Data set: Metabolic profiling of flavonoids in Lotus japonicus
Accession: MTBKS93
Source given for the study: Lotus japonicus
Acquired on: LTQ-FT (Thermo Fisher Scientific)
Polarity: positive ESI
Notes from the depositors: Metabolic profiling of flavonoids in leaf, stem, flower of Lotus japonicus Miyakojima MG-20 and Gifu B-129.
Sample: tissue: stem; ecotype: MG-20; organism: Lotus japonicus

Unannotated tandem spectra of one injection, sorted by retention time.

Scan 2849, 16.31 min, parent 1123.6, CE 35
[1065.6, 100]
[1066.6, 59]
[1105.6, 23]
[1067.8, 16]
[1106.7, 13]
[994.6, 8]
[1107.7, 6]
[1037.6, 4]
[995.6, 4]
[1095.7, 4]

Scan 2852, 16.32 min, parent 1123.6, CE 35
[1065.6, 100]
[1066.6, 66]
[1105.7, 22]
[1067.6, 17]
[1106.6, 14]
[994.5, 7]
[995.6, 6]
[1107.8, 5]
[1037.6, 4]
[1095.7, 3]

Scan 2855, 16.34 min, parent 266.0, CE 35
[249.0, 100]

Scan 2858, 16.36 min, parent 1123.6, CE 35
[1065.6, 100]
[1066.6, 62]
[1105.6, 23]
[1067.7, 17]
[1106.6, 15]
[994.6, 7]
[1107.6, 5]
[995.5, 4]
[1095.6, 4]
[1037.6, 4]

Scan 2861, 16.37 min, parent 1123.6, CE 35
[1065.6, 100]
[1066.6, 55]
[1105.6, 25]
[1067.7, 17]
[1106.7, 14]
[994.5, 7]
[1107.6, 5]
[995.7, 4]
[1037.6, 4]
[1095.6, 4]

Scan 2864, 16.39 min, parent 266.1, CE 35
[249.1, 100]

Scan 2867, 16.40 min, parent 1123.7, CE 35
[1065.6, 100]
[1066.7, 59]
[1105.7, 21]
[1067.7, 17]
[1106.7, 14]
[994.5, 7]
[1107.7, 5]
[995.6, 5]
[1095.7, 4]
[1038.6, 3]

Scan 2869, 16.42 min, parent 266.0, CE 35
[249.0, 100]
[180.1, 2]

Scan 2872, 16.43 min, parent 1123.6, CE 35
[1065.6, 100]
[1066.6, 61]
[1105.6, 22]
[1067.7, 18]
[1106.6, 14]
[994.6, 7]
[995.5, 5]
[1107.8, 4]
[1037.6, 4]
[1095.6, 4]

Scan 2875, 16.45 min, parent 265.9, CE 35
[249.1, 100]
[248.4, 19]
[180.0, 7]
[163.0, 3]
[247.3, 2]

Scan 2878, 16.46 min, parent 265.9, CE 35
[249.0, 100]
[180.0, 9]
[162.9, 4]

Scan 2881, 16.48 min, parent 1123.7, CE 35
[1065.7, 100]
[1066.6, 56]
[1105.7, 25]
[1067.7, 23]
[1106.7, 13]
[994.6, 8]
[1107.8, 5]
[1037.8, 4]
[995.6, 4]
[1095.6, 3]

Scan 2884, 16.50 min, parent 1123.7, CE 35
[1065.6, 100]
[1066.6, 58]
[1105.6, 27]
[1067.6, 19]
[1106.7, 15]
[994.5, 7]
[1107.7, 5]
[995.5, 4]
[1037.6, 3]
[1095.8, 3]

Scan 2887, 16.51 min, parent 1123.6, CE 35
[1065.6, 100]
[1066.6, 61]
[1105.6, 23]
[1067.7, 15]
[1106.6, 15]
[994.6, 7]
[995.5, 5]
[1107.7, 4]
[1037.6, 3]
[1095.6, 3]

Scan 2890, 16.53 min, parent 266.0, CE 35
[249.1, 100]
[248.1, 53]
[180.1, 52]
[162.9, 22]
[145.0, 8]
[181.2, 5]
[224.6, 4]

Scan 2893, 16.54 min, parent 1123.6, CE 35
[1065.6, 100]
[1066.6, 65]
[1105.7, 23]
[1067.7, 18]
[1106.6, 13]
[994.5, 7]
[1107.7, 5]
[995.6, 4]
[1095.7, 3]
[1037.7, 3]

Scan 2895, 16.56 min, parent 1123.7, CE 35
[1065.6, 100]
[1066.6, 60]
[1105.6, 23]
[1067.6, 21]
[1106.6, 13]
[994.5, 7]
[1107.7, 6]
[995.6, 4]
[1037.6, 4]
[1038.6, 3]

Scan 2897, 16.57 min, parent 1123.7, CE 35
[1065.6, 100]
[1066.7, 61]
[1105.6, 23]
[1067.6, 18]
[1106.7, 16]
[994.6, 7]
[1107.7, 5]
[995.6, 5]
[1095.7, 4]
[1037.7, 3]

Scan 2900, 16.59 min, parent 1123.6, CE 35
[1065.6, 100]
[1066.7, 62]
[1105.7, 23]
[1106.7, 19]
[1067.7, 16]
[994.7, 11]
[1107.7, 4]
[1095.6, 4]
[1037.7, 4]
[995.7, 3]

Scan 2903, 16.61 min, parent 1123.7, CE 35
[1065.6, 100]
[1066.7, 71]
[1105.6, 26]
[1067.7, 20]
[1106.6, 15]
[994.5, 8]
[1107.7, 6]
[995.7, 5]
[1037.7, 4]
[1095.6, 4]

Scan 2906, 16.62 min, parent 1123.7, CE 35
[1065.6, 100]
[1066.6, 56]
[1105.6, 23]
[1067.6, 18]
[1106.6, 16]
[994.6, 8]
[1107.6, 5]
[1037.6, 4]
[995.6, 3]
[1095.6, 3]

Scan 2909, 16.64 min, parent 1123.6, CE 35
[1065.6, 100]
[1066.6, 59]
[1105.6, 25]
[1067.6, 17]
[1106.7, 14]
[994.6, 8]
[995.5, 5]
[1107.7, 5]
[1037.6, 3]
[1095.5, 3]

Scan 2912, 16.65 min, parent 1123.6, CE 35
[1065.6, 100]
[1066.6, 54]
[1105.7, 24]
[1067.6, 17]
[1106.7, 16]
[994.7, 8]
[995.6, 5]
[1107.7, 5]
[1095.5, 4]
[1038.6, 4]

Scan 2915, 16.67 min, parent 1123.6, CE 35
[1065.6, 100]
[1066.7, 57]
[1105.7, 25]
[1067.7, 22]
[1106.7, 15]
[994.5, 8]
[1107.8, 6]
[995.6, 5]
[863.4, 4]
[1095.6, 3]

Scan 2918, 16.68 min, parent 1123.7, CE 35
[1065.6, 100]
[1066.6, 59]
[1105.6, 22]
[1067.7, 18]
[1106.6, 14]
[994.6, 7]
[1107.6, 5]
[995.6, 5]
[1095.6, 4]
[1038.6, 3]

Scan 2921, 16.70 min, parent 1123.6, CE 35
[1065.6, 100]
[1066.6, 58]
[1105.6, 24]
[1067.7, 23]
[1106.6, 14]
[994.5, 8]
[995.6, 5]
[1107.8, 4]
[1037.7, 4]
[1095.6, 3]

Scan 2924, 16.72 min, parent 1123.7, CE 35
[1065.6, 100]
[1066.6, 64]
[1105.6, 26]
[1067.6, 19]
[1106.7, 14]
[994.7, 8]
[1107.9, 6]
[995.6, 4]
[1095.6, 4]
[1037.7, 4]

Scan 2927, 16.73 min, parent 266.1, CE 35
[249.0, 100]
[248.0, 35]
[180.1, 32]
[162.8, 15]
[145.0, 6]
[220.8, 3]
[181.1, 2]

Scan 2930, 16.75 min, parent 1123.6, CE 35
[1065.7, 100]
[1066.6, 60]
[1105.7, 24]
[1106.7, 16]
[1067.6, 15]
[994.6, 7]
[1037.6, 5]
[995.6, 4]
[1107.6, 4]
[1095.6, 3]

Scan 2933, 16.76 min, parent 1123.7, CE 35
[1065.6, 100]
[1066.6, 69]
[1105.7, 25]
[1067.6, 22]
[1106.7, 15]
[994.5, 9]
[1107.8, 5]
[995.6, 5]
[1037.6, 4]
[1095.6, 4]
